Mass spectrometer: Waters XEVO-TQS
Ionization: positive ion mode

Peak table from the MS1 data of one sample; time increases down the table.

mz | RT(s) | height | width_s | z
179.254 | 818 | 4.4e5 | 41 | -
466.049 | 818 | 4.1e5 | 85 | -
395.506 | 822 | 9.3e5 | 25 | -
118.497 | 822 | 7.9e5 | 60 | -
278.997 | 822 | 7.1e5 | 70 | -
268.626 | 822 | 5.6e5 | 47 | -
432.570 | 822 | 5.3e5 | 28 | -
505.928 | 822 | 4.7e5 | 22 | -
139.113 | 822 | 4.6e5 | 16 | -
268.754 | 825 | 1.4e6 | 16 | -
231.367 | 825 | 1.2e6 | 28 | -
167.218 | 825 | 1.0e6 | 38 | -
148.908 | 825 | 1.0e6 | 32 | -
178.998 | 825 | 5.9e5 | 38 | -
119.073 | 825 | 5.3e5 | 35 | -
359.082 | 825 | 4.4e5 | 28 | -
492.998 | 828 | 1.0e6 | 22 | -
149.164 | 828 | 8.9e5 | 16 | -
278.741 | 828 | 6.3e5 | 95 | -
279.317 | 828 | 5.2e5 | 104 | -
269.970 | 828 | 4.1e5 | 25 | -
157.807 | 828 | 3.8e5 | 28 | -
506.184 | 828 | 2.9e5 | 25 | -
514.634 | 831 | 9.9e5 | 44 | -
149.292 | 831 | 6.4e5 | 70 | -
231.303 | 831 | 6.3e5 | 25 | -
466.305 | 831 | 6.1e5 | 51 | -
120.162 | 831 | 5.2e5 | 22 | -
395.250 | 834 | 1.5e6 | 19 | -
178.870 | 834 | 6.1e5 | 25 | -
96.217 | 834 | 3.7e5 | 25 | -
148.844 | 837 | 1.1e6 | 28 | -
230.727 | 837 | 9.2e5 | 51 | -
119.137 | 837 | 7.7e5 | 38 | -
432.954 | 837 | 6.6e5 | 38 | -
358.761 | 837 | 6.4e5 | 28 | -
279.125 | 837 | 6.1e5 | 32 | -
190.970 | 837 | 5.2e5 | 22 | -
507.784 | 837 | 3.3e5 | 44 | -
230.919 | 841 | 9.3e5 | 41 | -
139.689 | 841 | 6.8e5 | 54 | -
465.985 | 841 | 6.6e5 | 54 | -
179.126 | 841 | 6.0e5 | 25 | -
161.713 | 841 | 5.5e5 | 35 | -
270.098 | 841 | 3.0e5 | 22 | -
466.177 | 844 | 1.0e6 | 28 | -
359.018 | 844 | 6.7e5 | 16 | -
269.202 | 844 | 6.1e5 | 25 | -
493.446 | 844 | 6.1e5 | 25 | -
514.506 | 844 | 5.6e5 | 70 | -
120.226 | 844 | 5.2e5 | 28 | -
465.664 | 844 | 4.9e5 | 44 | -
191.931 | 844 | 3.8e5 | 16 | -
448.701 | 844 | 3.5e5 | 22 | -
395.058 | 847 | 1.7e6 | 16 | -
395.698 | 847 | 1.1e6 | 28 | -
148.652 | 847 | 9.8e5 | 22 | -
140.009 | 847 | 8.0e5 | 35 | -
139.625 | 847 | 5.6e5 | 32 | -
139.561 | 847 | 3.7e5 | 19 | -
432.442 | 847 | 3.7e5 | 25 | -
514.762 | 850 | 8.3e5 | 38 | -
180.919 | 850 | 4.3e5 | 25 | -
506.120 | 850 | 3.9e5 | 19 | -
395.762 | 850 | 3.2e5 | 19 | -
493.190 | 853 | 1.1e6 | 32 | -
191.290 | 853 | 6.2e5 | 9 | -
449.085 | 853 | 5.6e5 | 44 | -
358.890 | 853 | 5.0e5 | 41 | -
190.714 | 853 | 3.8e5 | 25 | -
466.433 | 856 | 1.0e6 | 16 | -
421.560 | 856 | 7.0e5 | 28 | -
119.906 | 856 | 6.5e5 | 57 | -
432.634 | 856 | 4.5e5 | 25 | -
269.138 | 860 | 1.3e6 | 22 | -
161.777 | 860 | 1.1e6 | 22 | -
231.111 | 860 | 9.7e5 | 16 | -
164.850 | 860 | 9.7e5 | 38 | -
157.807 | 860 | 8.6e5 | 13 | -
432.698 | 860 | 6.0e5 | 47 | -
181.239 | 860 | 5.4e5 | 38 | -
148.972 | 863 | 8.2e5 | 41 | -
596.759 | 863 | 7.4e5 | 19 | -
423.224 | 863 | 5.1e5 | 25 | -
493.382 | 863 | 4.9e5 | 19 | -
119.778 | 863 | 4.6e5 | 25 | -
230.983 | 866 | 1.0e6 | 28 | -
166.770 | 866 | 9.9e5 | 54 | -
167.282 | 866 | 7.1e5 | 32 | -
268.498 | 866 | 2.8e5 | 28 | -
514.890 | 869 | 1.9e6 | 22 | -
597.143 | 869 | 7.2e5 | 22 | -
230.791 | 869 | 6.6e5 | 66 | -
167.346 | 869 | 5.4e5 | 32 | -
422.648 | 869 | 5.3e5 | 35 | -
448.957 | 869 | 4.9e5 | 63 | -
395.826 | 869 | 4.9e5 | 19 | -
433.146 | 872 | 8.9e5 | 25 | -
493.062 | 872 | 8.7e5 | 28 | -
514.826 | 872 | 6.8e5 | 13 | -
